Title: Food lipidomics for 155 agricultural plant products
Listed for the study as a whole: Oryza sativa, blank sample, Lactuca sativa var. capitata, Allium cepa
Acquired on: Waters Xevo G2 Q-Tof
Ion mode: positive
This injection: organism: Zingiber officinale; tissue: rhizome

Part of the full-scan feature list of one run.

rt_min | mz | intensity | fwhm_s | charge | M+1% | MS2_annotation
3.94 | 1479.060 | 2.9e3 | 10 | - | - |
3.94 | 1468.047 | 2.6e3 | 10 | - | - |
3.97 | 756.551 | 3.3e5 | 8 | 1 | 49 | PC 34:3, C42H78NO8P [M+H]+
3.97 | 1538.117 | 2.1e4 | 6 | - | - |
3.97 | 551.502 | 1.4e4 | 6 | 1 | 36 |
3.97 | 1540.120 | 1.0e4 | 6 | - | - |
4.00 | 782.566 | 1.2e6 | 8 | 1 | 47 |
4.00 | 1564.129 | 4.2e4 | 6 | - | - |
4.00 | 794.576 | 1.5e4 | 8 | 1 | 55 |
4.00 | 744.549 | 9.3e3 | 10 | 1 | 51 |
4.00 | 1443.040 | 4.4e3 | 8 | 1 | 98 |
4.00 | 840.622 | 3.9e3 | 10 | - | - |
4.04 | 704.520 | 5.6e4 | 9 | 1 | 44 |
4.04 | 1469.057 | 3.8e4 | 9 | 1 | 94 |
4.04 | 740.520 | 2.9e4 | 14 | - | - |
4.04 | 786.573 | 2.9e4 | 6 | - | - |
4.04 | 575.501 | 2.3e4 | 9 | 1 | 41 |
4.04 | 687.493 | 1.3e4 | 9 | 1 | 26 |
4.04 | 749.531 | 2.0e3 | 12 | - | - |
4.07 | 934.643 | 3.7e5 | 9 | 1 | 54 |
4.07 | 755.565 | 8.6e3 | 13 | - | - |
4.07 | 313.273 | 5.3e3 | 9 | - | - |
4.07 | 1495.072 | 3.2e3 | 9 | - | - |
4.07 | 337.274 | 2.9e3 | 9 | - | - |
4.11 | 732.549 | 1.8e4 | 9 | - | - |
4.15 | 960.660 | 3.6e4 | 13 | - | - |
4.15 | 770.571 | 1.7e4 | 9 | 1 | 49 |
4.15 | 1501.143 | 4.5e3 | 10 | - | - |
4.15 | 1446.061 | 2.9e3 | 9 | - | - |
4.18 | 758.567 | 1.9e6 | 8 | 1 | 46 | PC 34:2, C42H80NO8P [M+H]+
4.18 | 1516.132 | 1.1e5 | 6 | 1 | 90 |
4.18 | 1540.133 | 8.5e3 | 11 | 1 | 86 |
4.18 | 759.380 | 3.7e3 | 10 | - | - |
4.22 | 716.521 | 1.2e5 | 8 | 1 | 45 | PE 34:2, C39H74NO8P [M+H]+
4.22 | 796.590 | 3.4e4 | 8 | 1 | 51 |
4.22 | 910.643 | 2.9e4 | 6 | - | - |
4.22 | 1474.086 | 1.9e4 | 8 | 1 | 86 |
4.22 | 1432.032 | 4.5e3 | 8 | 1 | 90 |
4.25 | 1542.145 | 1.1e4 | 8 | 1 | 84 |
4.25 | 788.589 | 6.7e3 | 6 | - | - |
